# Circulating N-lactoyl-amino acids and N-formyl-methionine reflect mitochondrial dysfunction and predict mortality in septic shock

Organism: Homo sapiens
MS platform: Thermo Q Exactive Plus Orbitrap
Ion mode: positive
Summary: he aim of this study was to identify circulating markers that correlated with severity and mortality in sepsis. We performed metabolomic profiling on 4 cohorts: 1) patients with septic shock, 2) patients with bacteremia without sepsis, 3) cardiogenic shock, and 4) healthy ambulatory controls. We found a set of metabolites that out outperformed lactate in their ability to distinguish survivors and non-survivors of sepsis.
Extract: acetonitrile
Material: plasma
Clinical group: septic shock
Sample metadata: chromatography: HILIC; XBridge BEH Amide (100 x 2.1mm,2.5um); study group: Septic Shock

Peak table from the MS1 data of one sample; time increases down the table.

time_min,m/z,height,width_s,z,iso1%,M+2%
6.29,296.918,3.6e5,7,-,-,-
6.29,545.018,2.9e5,4,-,-,-
6.29,200.176,2.4e5,5,-,-,-
6.29,136.048,2.4e5,8,-,-,-
6.29,138.066,2.3e5,6,-,-,-
6.29,219.027,1.9e5,4,-,-,-
6.29,146.118,1.8e5,17,-,-,-
6.29,81.045,1.5e5,23,-,-,-
6.29,140.082,1.4e5,5,-,-,-
6.29,250.892,1.3e5,4,-,-,-
6.29,370.999,1.0e5,7,-,-,-
6.29,109.063,1.0e5,4,-,-,-
6.29,115.087,6.3e4,16,-,-,-
6.31,464.995,6.7e5,5,-,-,-
6.31,443.013,6.0e5,5,-,-,-
6.31,198.085,5.5e5,8,-,-,-
6.31,486.977,5.5e5,5,-,-,-
6.31,441.034,3.6e5,4,-,-,-
6.31,503.008,3.2e5,5,-,-,-
6.31,539.094,2.9e5,5,-,-,-
6.31,423.002,1.8e5,4,-,-,-
6.31,86.096,1.6e5,92,-,-,-
6.31,561.076,1.6e5,5,-,-,-
6.31,570.959,1.5e5,4,-,-,-
6.31,466.993,1.0e5,4,-,-,-
6.31,329.083,8.4e4,6,-,-,-
6.31,247.004,5.5e4,6,-,-,-
6.33,651.109,9.8e5,6,1,45,34
6.33,673.091,6.7e5,6,1,54,38
6.33,695.072,4.6e5,6,1,56,-
6.33,155.043,4.4e5,6,-,-,-
6.33,717.055,4.1e5,6,1,55,31
6.33,739.036,2.7e5,6,1,55,-
6.33,173.128,2.2e5,11,-,-,-
6.33,239.064,1.6e5,5,-,-,-
6.33,396.987,1.4e5,7,-,-,-
6.33,209.073,1.2e5,9,-,-,-
6.33,215.114,7.3e4,7,-,-,-
6.33,120.081,6.3e4,20,-,-,-
6.33,271.077,5.7e4,5,-,-,-
6.35,353.023,4.0e5,6,1,22,21
6.35,165.051,3.4e5,8,-,-,-
6.35,176.103,3.0e5,7,-,-,-
6.35,375.005,2.7e5,6,-,-,-
6.35,159.113,2.7e5,8,-,-,-
6.35,285.069,2.6e5,5,-,-,-
6.35,263.087,2.1e5,6,1,28,-
6.35,346.009,2.0e5,8,-,-,-
6.35,133.061,1.8e5,20,-,-,-
6.35,93.065,1.6e5,23,-,-,-
6.35,261.108,1.5e5,7,-,-,-
6.35,162.076,1.4e5,121,-,-,-
6.35,120.066,1.3e5,22,-,-,-
6.35,331.054,1.3e5,4,-,-,-
6.35,359.124,1.3e5,13,-,-,-
6.35,214.032,1.2e5,6,-,-,-
6.35,271.090,1.2e5,8,-,-,-
6.35,227.064,1.0e5,5,-,-,-
6.35,219.097,9.9e4,6,-,-,-
6.35,263.055,8.8e4,6,-,-,-
6.35,78.765,8.8e4,5,-,-,-
6.35,260.074,8.7e4,5,-,-,-
6.35,211.069,8.6e4,5,-,-,-
6.35,262.081,8.4e4,5,-,-,-
6.35,278.124,8.1e4,5,-,-,-
6.35,166.086,8.1e4,20,-,-,-
6.35,158.081,7.4e4,15,-,-,-
6.35,152.071,6.6e4,20,-,-,-
6.35,225.084,5.9e4,5,-,-,-
6.35,182.081,5.7e4,9,-,-,-
6.35,261.077,5.5e4,5,-,-,-
6.35,124.024,5.4e4,7,-,-,-
6.35,187.144,5.1e4,6,-,-,-
6.35,260.124,5.0e4,5,-,-,-
6.35,142.035,4.8e4,6,-,-,-
6.37,376.142,6.3e5,9,-,-,-
6.37,381.079,6.1e5,10,1,17,6
6.37,249.119,5.1e5,8,1,7,-
6.37,185.032,2.5e5,10,-,-,-
6.37,157.074,1.8e5,15,-,-,-
6.37,318.129,1.5e5,10,-,-,-
6.37,152.032,1.3e5,8,-,-,-
6.37,109.060,1.1e5,20,-,-,-
6.37,379.149,1.0e5,7,-,-,-
6.37,247.104,1.0e5,5,-,-,-
6.37,156.084,9.9e4,14,-,-,-
6.37,132.102,9.7e4,21,-,-,-
6.37,231.109,9.3e4,8,-,-,-
6.37,156.070,9.3e4,8,-,-,-
6.37,214.059,8.5e4,10,-,-,-
6.37,258.110,7.4e4,8,-,-,-
6.37,367.991,6.3e4,6,-,-,-
6.37,161.128,5.9e4,18,-,-,-
6.37,330.098,5.2e4,9,-,-,-
6.39,263.124,2.2e5,9,-,-,-
6.39,95.060,1.0e5,21,-,-,-
6.39,84.081,7.6e4,21,-,-,-
6.39,321.141,6.7e4,7,-,-,-
6.41,102.091,6.9e5,25,-,-,-
6.41,162.112,6.4e5,24,-,-,-
6.41,359.042,5.7e4,5,-,-,-
6.43,171.169,9.4e5,24,-,-,-
6.43,257.074,6.4e5,12,1,10,-
6.43,194.033,3.4e5,11,1,8,8
6.43,279.056,2.5e5,6,-,-,-
6.43,392.116,2.3e5,11,-,-,-
6.43,257.062,2.1e5,7,-,-,-
6.43,171.096,1.9e5,22,-,-,-
6.43,395.116,1.2e5,10,-,-,-
6.43,145.134,5.9e4,11,-,-,-
6.43,279.044,5.7e4,6,-,-,-
6.43,356.913,5.7e4,6,-,-,-
6.43,129.139,5.3e4,9,-,-,-
6.45,372.190,9.2e5,10,-,-,-
6.45,111.055,2.3e5,30,-,-,-
6.45,360.150,1.7e5,9,-,-,-
6.45,301.038,1.5e5,8,-,-,-
6.45,250.892,1.4e5,9,-,-,-
6.45,191.066,1.3e5,11,-,-,-
6.45,349.110,1.2e5,5,-,-,-
6.45,337.153,1.0e5,11,-,-,-
6.45,108.056,1.0e5,21,-,-,-
6.45,323.020,8.9e4,6,-,-,-
6.45,288.004,7.3e4,11,-,-,-
6.45,290.884,6.6e4,6,-,-,-
6.45,153.158,6.4e4,21,-,-,-
6.45,365.085,5.8e4,5,-,-,-
6.47,371.187,1.1e5,11,-,-,-
6.47,184.920,9.2e4,9,-,-,-
6.47,399.127,6.5e4,10,-,-,-
6.47,160.901,5.4e4,6,-,-,-
6.47,97.076,5.4e4,20,-,-,-
6.51,346.020,2.9e5,7,-,-,-
6.51,246.924,2.5e5,9,-,-,-
6.51,365.203,2.4e5,7,1,12,-
6.51,204.913,2.3e5,9,-,-,-
6.51,145.097,2.1e5,6,-,-,-
6.51,298.101,1.8e5,6,-,-,-
6.51,409.164,1.3e5,9,-,-,-
6.51,100.076,1.1e5,22,-,-,-
6.51,286.916,1.1e5,7,-,-,-
6.51,270.885,9.6e4,7,-,-,-
6.51,371.223,8.3e4,7,-,-,-
6.51,196.118,8.1e4,16,-,-,-
6.51,134.118,6.9e4,20,-,-,-
6.51,253.079,5.5e4,7,-,-,-
6.51,328.927,5.4e4,7,-,-,-
6.51,310.877,5.1e4,7,-,-,-
6.53,298.052,8.7e5,10,1,8,9
6.53,286.103,3.3e5,7,1,12,-
6.53,205.118,1.6e5,23,-,-,-
6.53,362.151,1.5e5,18,-,-,-
6.53,213.087,9.4e4,6,-,-,-
6.53,219.097,7.6e4,10,-,-,-
6.53,166.916,7.3e4,7,-,-,-
6.53,228.098,5.5e4,5,-,-,-
6.53,782.568,5.3e4,18,-,-,-
6.53,311.124,4.9e4,7,-,-,-
6.53,120.056,4.8e4,15,-,-,-
6.55,160.060,7.3e5,5,-,-,-
6.55,191.103,7.2e5,13,1,8,-
6.55,84.044,6.8e5,22,1,4,-
6.55,116.071,6.4e5,20,1,6,-
6.55,382.837,4.9e5,5,-,-,-
6.55,284.870,4.5e5,7,-,-,-
6.55,102.055,3.8e5,7,-,-,-
6.55,278.862,3.2e5,6,-,-,-
6.55,157.061,2.9e5,20,-,-,-
6.55,183.965,2.7e5,7,-,-,-
6.55,217.082,2.4e5,5,-,-,-
6.55,158.912,2.2e5,6,-,-,-
6.55,502.786,2.2e5,5,-,-,-
6.55,134.045,2.1e5,25,-,-,-
6.55,404.818,2.1e5,6,-,-,-
6.55,135.096,2.0e5,17,-,-,-
6.55,137.983,1.8e5,5,-,-,-
6.55,435.016,1.8e5,7,1,23,-
6.55,398.811,1.8e5,5,-,-,-
6.55,264.884,1.5e5,5,-,-,-
6.55,90.055,1.5e5,23,-,-,-
6.55,171.076,1.4e5,21,-,-,-
6.55,238.092,1.4e5,7,-,-,-
6.55,106.050,1.3e5,9,-,-,-
6.55,456.998,1.3e5,7,1,25,-
6.55,192.050,1.2e5,7,-,-,-
6.55,214.032,1.2e5,7,-,-,-
6.55,257.932,1.1e5,5,-,-,-
6.55,524.768,1.1e5,5,-,-,-
6.55,144.934,1.1e5,7,-,-,-
6.55,240.906,9.9e4,5,-,-,-
6.55,518.760,9.5e4,5,-,-,-
6.55,309.129,9.3e4,5,-,-,-
6.55,231.098,9.2e4,7,-,-,-
6.55,420.792,8.9e4,5,-,-,-
6.55,413.034,8.8e4,5,-,-,-
6.55,758.569,8.4e4,9,1,43,-
6.55,96.044,8.3e4,21,-,-,-
6.55,241.070,7.7e4,9,-,-,-
6.55,384.832,7.6e4,5,-,-,-
6.55,148.060,7.0e4,9,-,-,-
6.55,230.115,6.8e4,6,-,-,-
6.55,375.187,6.8e4,7,-,-,-
6.55,363.223,6.6e4,7,-,-,-
6.55,89.035,5.0e4,7,-,-,-
6.55,292.102,4.8e4,5,-,-,-
6.55,126.066,4.8e4,20,-,-,-
6.55,146.027,4.8e4,9,-,-,-
6.55,538.183,4.7e4,18,-,-,-
6.57,143.118,6.0e5,9,1,9,-
6.57,180.894,3.1e5,7,-,-,-
6.57,75.055,3.0e5,16,-,-,-
6.57,306.852,2.6e5,7,-,-,-
6.57,125.071,1.5e5,20,-,-,-
6.57,407.213,1.4e5,6,-,-,-
6.57,300.844,1.3e5,6,-,-,-
6.57,128.071,9.2e4,21,-,-,-
6.57,136.062,8.2e4,18,-,-,-
6.57,100.039,6.7e4,20,-,-,-
6.57,478.980,5.3e4,7,-,-,-
6.57,112.051,5.2e4,16,-,-,-
6.57,101.035,4.8e4,20,-,-,-
6.57,442.775,4.8e4,5,-,-,-
6.59,122.081,6.1e5,20,-,-,-
6.59,114.066,5.8e5,22,-,-,-
6.59,88.076,5.5e5,23,1,5,-
6.59,124.087,2.8e5,22,-,-,-
6.59,74.096,2.1e5,23,-,-,-
6.59,104.071,2.1e5,20,-,-,-
6.59,188.176,8.2e4,21,-,-,-
6.59,220.887,7.2e4,7,-,-,-
6.59,144.066,5.8e4,21,-,-,-
6.59,99.067,5.5e4,22,-,-,-
6.59,127.087,5.2e4,21,-,-,-
6.59,133.097,4.8e4,16,-,-,-
6.61,286.140,2.1e5,5,-,-,-
6.61,365.174,2.1e5,4,-,-,-
6.61,126.055,5.5e4,20,-,-,-
6.63,337.061,9.7e5,5,-,-,-
6.63,143.081,8.5e5,5,-,-,-
6.63,158.092,2.9e5,7,-,-,-
6.63,127.050,2.7e5,5,-,-,-
6.63,101.071,2.3e5,63,-,-,-
6.63,145.061,1.1e5,4,-,-,-
6.63,91.054,9.2e4,23,-,-,-
6.65,88.039,6.0e5,4,-,-,-
6.65,86.060,4.0e5,6,-,-,-
6.65,75.947,3.8e5,10,-,-,-
6.65,145.097,2.6e5,5,-,-,-
6.65,203.103,2.6e5,8,-,-,-
6.65,190.084,1.3e5,9,-,-,-
6.67,349.016,6.6e5,6,-,-,-
6.67,937.208,3.2e5,5,-,-,-
6.67,73.399,2.7e5,7,-,-,-
6.67,70.065,1.9e5,7,-,-,-
6.67,101.047,1.8e5,7,-,-,-
6.67,124.037,1.5e5,12,-,-,-
6.69,73.273,8.9e5,8,-,-,-
6.69,645.118,8.3e5,13,1,23,-
6.69,146.044,5.0e5,8,-,-,-
6.69,627.128,4.8e5,6,-,-,-
6.69,74.060,3.1e5,15,-,-,-
6.69,85.076,2.4e5,12,-,-,-
6.69,236.090,2.0e5,7,-,-,-
6.69,73.524,2.0e5,8,-,-,-
6.69,86.057,2.0e5,3,-,-,-
6.69,638.099,1.7e5,9,-,-,-
6.69,71.153,1.3e5,8,-,-,-
6.71,86.060,7.2e5,7,-,-,-
6.71,166.026,6.3e5,5,-,-,-
6.71,371.075,6.2e5,8,-,-,-
6.71,83.060,4.9e5,21,-,-,-
6.71,287.055,4.6e5,7,-,-,-
6.71,175.031,4.2e5,5,-,-,-
6.71,349.054,4.0e5,7,-,-,-
6.71,73.452,3.6e5,5,-,-,-
6.71,991.120,3.3e5,7,-,-,-
6.71,77.800,2.2e5,5,-,-,-
6.71,82.759,1.9e5,7,-,-,-
6.71,176.055,1.5e5,12,-,-,-
6.73,328.081,3.1e5,6,-,-,-
6.73,192.032,1.5e5,18,-,-,-
6.75,293.052,3.9e5,9,-,-,-
6.75,307.114,3.1e5,6,-,-,-
6.75,149.023,1.8e5,127,-,-,-
6.75,113.071,1.6e5,18,-,-,-
6.75,180.087,1.3e5,9,-,-,-
6.75,75.945,1.1e5,10,-,-,-
6.77,369.001,2.8e5,9,-,-,-
6.77,318.088,2.6e5,13,-,-,-
6.77,78.768,2.5e5,15,-,-,-
6.77,683.065,2.3e5,6,-,-,-
6.77,203.139,2.0e5,14,-,-,-
6.77,85.040,1.2e5,424,-,-,-
6.77,81.045,1.0e5,116,-,-,-
6.77,760.583,9.7e4,9,-,-,-
6.79,74.096,2.8e5,8,-,-,-
6.79,393.057,1.9e5,8,-,-,-
6.79,344.014,1.1e5,4,-,-,-
6.79,122.071,9.7e4,29,-,-,-
6.79,92.037,5.8e4,16,-,-,-
6.79,141.066,5.8e4,27,-,-,-
6.79,79.019,5.0e4,5,-,-,-
6.81,464.191,7.6e5,8,1,22,-
6.81,309.093,2.5e5,6,-,-,-
6.81,347.013,1.4e5,8,-,-,-
6.81,315.115,1.3e5,6,-,-,-
6.81,315.018,1.0e5,7,-,-,-
6.81,407.214,9.4e4,6,-,-,-
6.81,120.081,7.9e4,42,-,-,-
6.81,462.175,6.9e4,8,-,-,-
6.81,276.196,5.7e4,6,-,-,-
6.81,153.158,5.4e4,21,-,-,-
6.81,139.050,5.1e4,36,-,-,-
6.83,629.152,3.4e5,12,1,33,-
6.83,265.112,2.1e5,16,-,-,-
6.83,959.189,7.8e4,6,-,-,-
6.83,268.102,4.8e4,7,-,-,-
6.85,114.066,5.7e5,44,-,-,-
6.85,84.044,4.1e5,84,-,-,-
6.85,122.081,4.1e5,8,-,-,-
6.85,667.099,2.0e5,8,-,-,-
6.85,375.008,2.0e5,15,-,-,-
6.85,362.151,2.0e5,16,-,-,-
6.85,651.134,1.5e5,11,1,19,-
6.85,451.203,1.4e5,6,-,-,-
6.85,171.076,1.3e5,34,-,-,-
6.85,758.569,1.3e5,11,-,-,-
6.85,338.065,1.2e5,22,-,-,-
6.85,331.074,7.2e4,8,-,-,-
6.85,355.113,7.0e4,6,-,-,-
6.85,419.178,6.8e4,10,-,-,-
6.85,673.117,6.6e4,12,-,-,-
6.85,731.729,6.3e4,7,2,100,-
6.85,266.160,6.1e4,8,-,-,-
6.85,245.161,6.1e4,6,-,-,-
6.85,146.118,6.0e4,35,-,-,-
6.85,175.071,6.0e4,11,-,-,-
6.85,153.066,5.5e4,509,-,-,-
6.87,473.149,3.7e5,5,1,16,-
6.87,451.167,2.4e5,5,-,-,-
6.87,323.181,2.4e5,6,-,-,-
6.87,132.085,1.2e5,18,-,-,-
6.87,73.076,9.6e4,58,-,-,-
6.87,403.084,9.0e4,6,-,-,-
6.87,71.060,8.6e4,18,-,-,-
6.87,689.083,7.5e4,11,-,-,-
6.87,191.091,6.7e4,8,-,-,-
6.87,133.080,6.6e4,25,-,-,-
6.87,145.061,6.3e4,30,-,-,-
6.87,192.050,6.2e4,82,-,-,-
6.87,390.982,6.1e4,24,-,-,-
6.87,241.069,5.3e4,11,-,-,-
6.89,130.050,1.1e6,34,1,6,-
6.89,177.087,7.9e5,35,-,-,-
6.89,351.212,4.6e5,6,1,15,-
6.89,102.091,4.4e5,70,-,-,-
6.89,357.233,1.7e5,6,-,-,-
6.89,136.022,1.6e5,120,-,-,-
6.89,111.092,1.3e5,172,-,-,-
6.89,416.127,1.3e5,5,-,-,-
6.89,394.145,1.3e5,6,-,-,-
6.89,72.081,1.1e5,272,-,-,-
6.89,387.151,1.0e5,6,-,-,-
6.89,337.195,8.2e4,7,-,-,-
6.89,329.201,6.9e4,6,-,-,-
6.89,115.123,5.9e4,42,-,-,-
6.89,711.064,5.8e4,10,-,-,-
6.89,198.037,5.3e4,12,-,-,-
6.91,128.953,7.7e5,7,-,-,-
6.91,74.096,2.4e5,69,-,-,-
6.91,135.096,1.2e5,34,-,-,-
6.93,337.061,1.1e6,26,-,-,-
6.93,88.076,5.6e5,30,-,-,-
6.93,257.074,3.3e5,15,-,-,-
6.93,157.061,2.5e5,43,-,-,-
6.93,353.036,2.3e5,24,1,12,-
6.93,342.188,1.6e5,6,-,-,-
6.93,375.018,1.2e5,23,-,-,-
6.93,171.096,1.1e5,26,-,-,-
6.93,188.176,8.0e4,90,-,-,-
6.93,273.049,7.5e4,10,-,-,-
6.93,287.208,7.1e4,7,-,-,-
6.93,157.074,5.7e4,19,-,-,-
6.93,119.082,5.3e4,34,-,-,-
6.93,227.064,4.8e4,18,-,-,-
6.95,110.071,7.5e5,27,-,-,-
6.95,129.102,5.8e5,9,1,6,-
6.95,359.043,4.3e5,24,1,10,-
6.95,301.170,3.7e5,9,-,-,-
6.95,381.026,1.7e5,23,-,-,-
6.95,211.069,1.0e5,15,-,-,-
6.95,232.140,7.8e4,6,-,-,-
6.95,176.103,6.6e4,16,-,-,-
6.95,396.989,5.7e4,21,-,-,-
6.97,331.147,2.8e5,13,-,-,-
6.97,347.121,2.6e5,11,-,-,-
6.97,104.992,2.1e5,81,-,-,-
6.97,353.141,8.8e4,10,-,-,-
6.97,403.007,5.6e4,37,-,-,-
6.97,336.008,5.2e4,10,-,-,-
